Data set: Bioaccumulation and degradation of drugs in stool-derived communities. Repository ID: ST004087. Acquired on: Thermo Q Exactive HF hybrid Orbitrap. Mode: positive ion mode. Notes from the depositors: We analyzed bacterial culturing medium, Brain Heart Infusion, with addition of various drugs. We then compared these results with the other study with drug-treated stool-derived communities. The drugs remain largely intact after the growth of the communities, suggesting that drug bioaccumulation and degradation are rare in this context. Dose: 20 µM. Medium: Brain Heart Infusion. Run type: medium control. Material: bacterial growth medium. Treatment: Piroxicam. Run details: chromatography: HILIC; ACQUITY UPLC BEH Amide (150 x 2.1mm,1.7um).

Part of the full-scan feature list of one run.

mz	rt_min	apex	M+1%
326.2075	0.53	6.1e5	-
373.9621	0.53	4.3e5	-
368.0903	0.53	3.9e5	-
207.1242	0.53	3.9e5	-
223.1078	0.53	3.8e5	-
111.9686	0.53	3.3e5	-
356.2545	0.53	3.0e6	22
188.1282	0.53	2.3e6	-
155.0816	0.53	1.9e6	-
236.1282	0.53	1.8e6	-
285.1440	0.53	1.8e6	-
231.1165	0.53	1.7e6	-
112.0759	0.53	1.5e6	-
98.0604	0.53	1.2e6	-
398.2288	0.53	1.0e6	-
312.0640	0.53	6.8e5	-
299.1602	0.53	6.7e5	-
310.0485	0.53	6.6e5	-
300.1342	0.53	6.3e5	-
390.2388	0.53	5.8e5	-
212.1282	0.53	5.6e5	-
200.0918	0.53	5.5e5	-
265.1548	0.53	4.9e5	-
324.1917	0.53	4.8e5	-
180.1132	0.53	4.4e5	-
303.0096	0.53	4.4e5	-
185.9840	0.53	3.3e5	-
169.0972	0.54	3.1e6	-
227.0114	0.54	1.4e6	-
243.1704	0.54	1.1e6	-
275.1391	0.54	1.0e6	23
342.2386	0.54	1.0e6	-
171.1128	0.54	9.1e5	-
343.2231	0.54	6.4e5	-
275.1602	0.54	6.2e5	-
116.0820	0.54	6.2e5	-
211.1079	0.54	5.8e5	-
279.1704	0.54	5.5e5	-
273.1445	0.54	5.0e5	-
213.1234	0.54	4.8e5	-
289.1577	0.54	3.3e5	-
229.1548	0.54	3.3e5	-
384.2130	0.55	4.2e6	20
152.0344	0.55	1.7e6	-
169.0608	0.55	1.6e6	-
241.0270	0.55	1.3e6	-
258.1457	0.55	1.1e6	-
452.1829	0.55	1.1e6	-
402.0746	0.55	8.7e5	-
233.9884	0.55	7.7e5	-
475.2584	0.55	5.7e5	-
406.1952	0.55	4.9e5	-
280.1277	0.55	4.5e5	-
344.2277	0.55	4.1e5	-
410.2284	0.55	3.9e5	-
321.1811	0.55	3.7e5	-
128.5139	0.55	4.3e6	-
117.0059	0.55	3.8e6	-
217.9773	0.55	3.4e6	-
196.9566	0.55	3.0e6	-
167.0816	0.55	1.7e6	-
301.2123	0.55	1.6e6	-
199.1443	0.55	1.2e6	-
176.9507	0.55	9.8e5	-
398.2651	0.55	6.3e5	-
289.1759	0.55	5.3e5	-
232.0640	0.56	1.2e6	-
259.1653	0.56	6.4e5	-
147.0075	0.56	4.0e6	-
287.1966	0.56	3.7e6	-
158.0634	0.56	2.0e6	-
319.1863	0.56	2.0e6	-
97.0400	0.56	1.9e6	-
365.9029	0.57	3.4e6	-
175.9827	0.57	2.7e6	-
182.0812	0.57	1.1e6	-
223.9685	0.57	1.1e6	-
164.0742	0.57	7.7e5	-
65.9941	0.58	2.5e6	-
324.8762	0.58	1.8e6	-
134.9564	0.58	1.5e6	-
159.0389	0.58	3.3e6	-
83.0166	0.58	1.9e6	-
230.1389	0.58	1.6e6	-
278.0146	0.58	1.2e6	-
402.8901	0.59	3.8e6	-
255.9631	0.59	3.1e6	-
183.9948	0.59	1.6e6	-
153.9931	0.59	1.5e6	-
62.0190	0.60	4.3e6	-
145.9857	0.60	4.2e6	-
165.5012	0.60	3.2e6	-
373.0072	0.60	3.2e6	-
145.4895	0.60	1.9e6	-
62.9905	0.61	2.8e6	-
64.2396	0.61	1.0e6	-
159.0391	0.62	4.3e6	-
124.0758	0.63	4.3e6	-
161.0268	0.63	2.4e6	-
162.0775	0.63	3.7e6	-
63.0070	0.63	2.6e6	-
81.0042	0.63	2.4e6	-
160.0969	0.65	2.4e6	-
115.0504	0.65	2.4e6	-
305.1707	0.65	3.1e6	-
204.1232	0.65	2.8e6	-
146.0601	0.65	2.8e6	-
273.1810	0.65	2.5e6	-
168.1021	0.65	1.7e6	-
324.8764	0.65	1.7e6	-
239.1391	0.65	1.3e6	-
223.9684	0.65	1.2e6	-
259.1654	0.67	1.9e6	-
186.0761	0.67	1.9e6	-
104.0709	0.67	1.4e6	-
339.1374	0.67	3.4e6	-
336.1664	0.67	1.2e6	-
149.0710	0.68	2.8e6	-
220.9762	0.68	2.6e6	-
332.0699	0.68	1.9e6	-
301.1181	0.68	1.4e6	-
361.0481	0.68	1.0e6	-
456.0523	0.68	1.0e6	-
172.1332	0.68	5.5e5	-
180.9418	0.68	5.4e5	-
138.0914	0.69	3.5e6	-
219.9788	0.69	7.2e5	-
236.9626	0.69	4.6e6	-
108.0446	0.69	1.6e6	-
188.0917	0.69	1.3e6	-
421.2447	0.69	1.1e6	-
119.0898	0.69	5.3e5	-
221.9678	0.71	1.3e6	-
135.0554	0.71	7.9e5	-
147.0917	0.71	5.1e5	-
227.1390	0.71	4.6e6	10
117.0059	0.71	2.7e6	-
90.0553	0.71	2.3e6	-
207.1856	0.71	2.3e6	-
172.0968	0.71	1.3e6	-
370.2337	0.71	1.1e6	-
204.0867	0.71	1.1e6	-
241.0817	0.71	8.2e5	-
292.0297	0.71	7.3e5	-
96.0447	0.71	6.4e5	-
201.9756	0.71	5.7e5	-
142.0863	0.71	5.0e5	-
106.0502	0.71	3.5e5	-
128.5138	0.72	2.4e6	-
229.1546	0.72	2.2e6	-
236.0951	0.72	1.4e6	-
139.9879	0.72	1.3e6	-
275.1601	0.72	1.1e6	-
198.1126	0.72	1.0e6	-
108.0007	0.72	6.9e5	-
143.0815	0.72	6.4e5	-
278.0143	0.72	6.1e5	-
280.1655	0.72	5.5e5	-
169.9773	0.72	5.3e5	-
177.1023	0.72	5.2e5	-
194.0813	0.72	3.7e5	-
245.1285	0.72	3.5e5	-
79.0094	0.72	4.6e6	-
122.0966	0.72	3.8e6	-
168.0631	0.72	3.0e6	-
128.0708	0.72	2.4e6	-
114.0916	0.72	1.8e6	-
201.1234	0.72	1.7e6	-
241.1699	0.72	1.6e6	-
263.9987	0.72	1.4e6	-
199.9753	0.72	1.4e6	-
208.0969	0.72	1.3e6	-
213.1023	0.72	1.3e6	-
199.1886	0.72	1.1e6	-
296.0329	0.72	8.5e5	-
223.9884	0.72	8.2e5	-
222.9719	0.72	7.4e5	-
282.1447	0.72	5.9e5	-
301.1758	0.72	5.5e5	-
130.9666	0.72	5.0e5	-
191.1389	0.72	3.7e5	-
201.0694	0.72	3.7e5	-
139.0948	0.72	3.2e5	-
331.9150	0.73	1.3e6	-
237.1234	0.73	8.1e5	-
132.0657	0.73	7.9e5	-
301.0482	0.73	6.8e5	-
512.2583	0.74	3.9e5	-
331.1381	0.74	3.6e5	-
161.0822	0.74	3.2e5	-
156.0656	0.74	3.6e6	8
174.0762	0.74	2.3e6	-
342.0748	0.74	9.6e5	-
309.1556	0.74	9.2e5	-
291.1342	0.74	6.6e5	-
387.2027	0.74	3.8e5	-
176.1183	0.74	3.4e5	-
70.0656	0.75	7.9e5	-
141.9834	0.75	5.8e5	-
196.0582	0.75	4.7e5	-
